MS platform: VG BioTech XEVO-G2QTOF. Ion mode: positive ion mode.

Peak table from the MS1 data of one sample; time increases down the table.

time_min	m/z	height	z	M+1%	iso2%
1.43	439.981	4.1e2	-	-	-
1.43	154.085	4.1e2	-	-	-
1.43	172.097	8.7e2	-	-	-
1.43	291.950	4.8e2	-	-	-
1.43	202.955	4.2e2	-	-	-
1.44	215.016	3.7e2	-	-	-
1.44	251.072	3.5e2	-	-	-
1.44	391.985	4.9e2	-	-	-
1.44	187.988	4.2e2	-	-	-
1.44	310.102	3.5e2	-	-	-
1.45	439.988	4.2e2	-	-	-
1.45	137.060	6.1e2	-	-	-
1.45	193.034	5.3e2	-	-	-
1.45	439.982	4.7e2	-	-	-
1.46	172.097	9.5e2	-	-	-
1.46	212.011	4.2e2	2	22	-
1.46	154.087	4.7e2	-	-	-
1.46	68.997	4.9e2	-	-	-
1.47	263.960	8.4e2	-	-	-
1.47	391.987	5.3e2	-	-	-
1.47	193.036	5.6e2	-	-	-
1.47	309.088	4.8e2	-	-	-
1.47	263.965	4.3e2	-	-	-
1.47	435.973	3.7e2	-	-	-
1.47	409.028	4.8e2	-	-	-
1.47	154.083	3.6e2	-	-	-
1.48	140.006	9.4e2	-	-	-
1.48	172.090	5.9e2	-	-	-
1.48	440.981	6.9e2	-	-	-
1.48	335.938	5.0e2	-	-	-
1.48	439.974	4.8e2	-	-	-
1.48	347.983	3.7e2	-	-	-
1.48	201.957	7.6e2	-	-	-
1.48	130.050	4.9e2	-	-	-
1.48	335.951	3.6e2	-	-	-
1.48	407.030	1.0e3	-	-	-
1.49	144.102	4.7e2	-	-	-
1.49	263.958	7.5e2	-	-	-
1.49	439.981	5.5e2	-	-	-
1.49	435.978	4.0e2	-	-	-
1.50	335.945	5.7e2	-	-	-
1.50	439.992	4.2e2	-	-	-
1.51	391.996	3.6e2	-	-	-
1.51	172.100	5.1e2	-	-	-
1.51	68.999	4.1e2	-	-	-
1.51	263.952	3.7e2	-	-	-
1.51	407.027	7.0e2	-	-	-
1.51	291.951	5.2e2	-	-	-
1.52	215.016	8.7e2	-	-	-
1.52	193.034	7.9e2	-	-	-
1.52	201.955	7.0e2	-	-	-
1.52	212.008	6.9e2	-	-	-
1.53	407.029	9.2e2	-	-	-
1.53	409.021	3.7e2	-	-	-
1.53	335.940	8.7e2	-	-	-
1.54	440.980	5.6e2	-	-	-
1.54	263.953	7.6e2	-	-	-
1.54	165.055	5.1e2	-	-	-
1.55	263.957	8.4e2	-	-	-
1.55	165.050	4.9e2	-	-	-
1.56	335.941	8.0e2	-	-	-
1.56	291.954	5.4e2	-	-	-
1.56	201.959	5.5e2	-	-	-
1.57	165.050	7.8e2	-	-	-
1.57	407.033	3.7e2	-	-	-
1.57	263.961	8.4e2	-	-	-
1.57	202.954	4.0e2	-	-	-
1.59	141.956	6.1e2	-	-	-
1.60	165.055	5.4e2	-	-	-
1.61	202.952	5.2e2	-	-	-
1.61	175.024	5.5e2	-	-	-
1.61	291.951	4.3e2	-	-	-
1.61	201.956	4.1e2	-	-	-
1.62	130.049	4.7e2	-	-	-
1.62	393.994	3.8e2	-	-	-
1.62	198.150	3.9e2	-	-	-
1.62	335.946	4.5e2	-	-	-
1.63	437.980	3.4e2	-	-	-
1.63	141.956	5.2e2	-	-	-
1.63	263.959	6.0e2	-	-	-
1.64	202.957	3.5e2	-	-	-
1.64	393.985	4.5e2	-	-	-
1.65	335.940	4.6e2	-	-	-
1.66	141.958	9.0e2	-	-	-
1.66	202.951	4.8e2	-	-	-
1.67	344.091	6.1e2	-	-	-
1.67	202.949	5.1e2	-	-	-
1.68	114.054	4.5e2	-	-	-
1.68	128.954	5.1e2	-	-	-
1.69	263.957	3.4e2	-	-	-
1.69	202.951	5.6e2	-	-	-
1.71	308.092	6.3e2	-	-	-
1.71	165.054	9.6e2	-	-	-
1.73	128.951	5.2e2	-	-	-
1.74	332.135	7.1e2	-	-	-
1.74	202.947	3.5e2	-	-	-
1.75	202.179	4.4e2	-	-	-
1.75	308.092	7.4e2	1	14	7
1.75	277.073	3.9e2	-	-	-
1.76	147.030	3.4e2	-	-	-
1.76	221.090	8.3e2	-	-	-
1.76	200.165	3.8e2	-	-	-
1.77	101.023	6.5e2	-	-	-
1.77	147.043	5.5e2	-	-	-
1.78	183.084	6.4e2	-	-	-
1.78	139.006	4.8e2	-	-	-
1.78	123.045	4.5e2	-	-	-
1.78	175.086	9.7e2	-	-	-
1.79	142.122	3.7e2	-	-	-
1.79	123.043	4.1e2	-	-	-
1.80	142.123	3.6e2	1	15	-
1.80	242.140	5.5e2	-	-	-
1.80	229.155	4.4e2	-	-	-
1.81	200.168	5.4e2	-	-	-
1.81	175.084	4.8e2	-	-	-
1.81	133.105	8.9e2	-	-	-
1.82	141.958	6.0e2	-	-	-
1.82	138.091	1.0e3	1	15	-
1.82	202.181	6.2e2	1	6	-
1.83	122.068	4.5e2	-	-	-
1.83	176.092	3.9e2	-	-	-
1.83	476.119	4.0e2	-	-	-
1.84	476.124	3.9e2	-	-	-
1.84	182.083	4.6e2	-	-	-
1.85	268.107	5.9e2	-	-	-
1.85	237.087	5.5e2	-	-	-
1.86	139.002	6.0e2	-	-	-
1.86	268.105	5.5e2	-	-	-
1.87	237.084	3.9e2	-	-	-
1.90	142.125	5.0e2	-	-	-
1.90	142.118	4.3e2	-	-	-
1.91	166.086	3.5e2	-	-	-
1.91	202.951	6.5e2	1	10	-
1.91	259.077	3.5e2	-	-	-
1.91	201.167	4.3e2	-	-	-
1.92	152.058	4.9e2	-	-	-
1.93	142.122	7.0e2	-	-	-
1.93	111.020	3.6e2	-	-	-
1.93	201.172	4.3e2	-	-	-
1.93	201.164	3.9e2	-	-	-
1.93	259.072	3.6e2	-	-	-
1.94	186.955	3.7e2	-	-	-
1.94	186.076	5.6e2	-	-	-
1.94	202.956	6.3e2	-	-	-
1.94	267.098	5.1e2	-	-	-
1.95	229.155	7.7e2	-	-	-
1.96	229.159	5.4e2	-	-	-
1.96	237.086	4.5e2	-	-	-
1.96	259.080	4.0e2	-	-	-
1.96	326.140	4.3e2	-	-	-
1.97	128.947	3.7e2	-	-	-
1.97	129.021	3.7e2	-	-	-
1.98	476.119	6.0e2	-	-	-
1.98	200.160	4.9e2	-	-	-
1.98	146.059	3.4e2	-	-	-
1.98	325.128	7.7e2	-	-	-
1.99	138.090	4.3e2	-	-	-
1.99	197.079	4.1e2	-	-	-
1.99	129.013	3.5e2	-	-	-
2.00	139.004	4.1e2	-	-	-
2.00	163.040	3.8e2	-	-	-
2.02	163.087	3.7e2	-	-	-
2.02	202.951	5.3e2	-	-	-
2.03	120.079	4.2e2	-	-	-
2.04	132.100	3.9e2	-	-	-
2.04	166.087	6.2e2	-	-	-
2.04	169.975	3.9e2	-	-	-
2.04	233.982	3.8e2	-	-	-
2.05	128.951	4.9e2	-	-	-
2.05	318.040	4.8e2	-	-	-
2.05	114.055	3.5e2	-	-	-
2.05	319.051	4.0e2	-	-	-
2.05	145.049	4.5e2	-	-	-
2.06	152.078	5.4e2	-	-	-
2.06	476.116	9.1e2	-	-	-
2.07	318.044	3.8e2	-	-	-
2.07	233.988	3.5e2	-	-	-
2.07	166.087	8.3e2	-	-	-
2.08	120.081	4.4e2	-	-	-
2.09	605.224	5.9e2	-	-	-
2.09	605.241	7.9e2	-	-	-
2.09	202.954	4.2e2	-	-	-
2.11	129.019	4.5e2	-	-	-
2.12	271.079	7.9e2	-	-	-
2.12	467.053	4.1e2	-	-	-
2.12	164.047	4.4e2	-	-	-
2.12	209.045	4.3e2	-	-	-
2.13	271.074	9.7e2	-	-	-
2.13	356.106	4.8e2	-	-	-
2.13	311.124	5.2e2	1	20	-
2.13	605.245	9.7e2	-	-	-
2.13	345.147	4.1e2	-	-	-
2.13	286.139	4.3e2	-	-	-
2.14	345.139	4.5e2	-	-	-
2.14	286.144	3.8e2	-	-	-
2.14	150.073	5.4e2	-	-	-
2.14	467.059	4.0e2	-	-	-
2.15	311.129	5.8e2	-	-	-
2.15	293.114	5.2e2	-	-	-
2.15	311.125	4.7e2	-	-	-
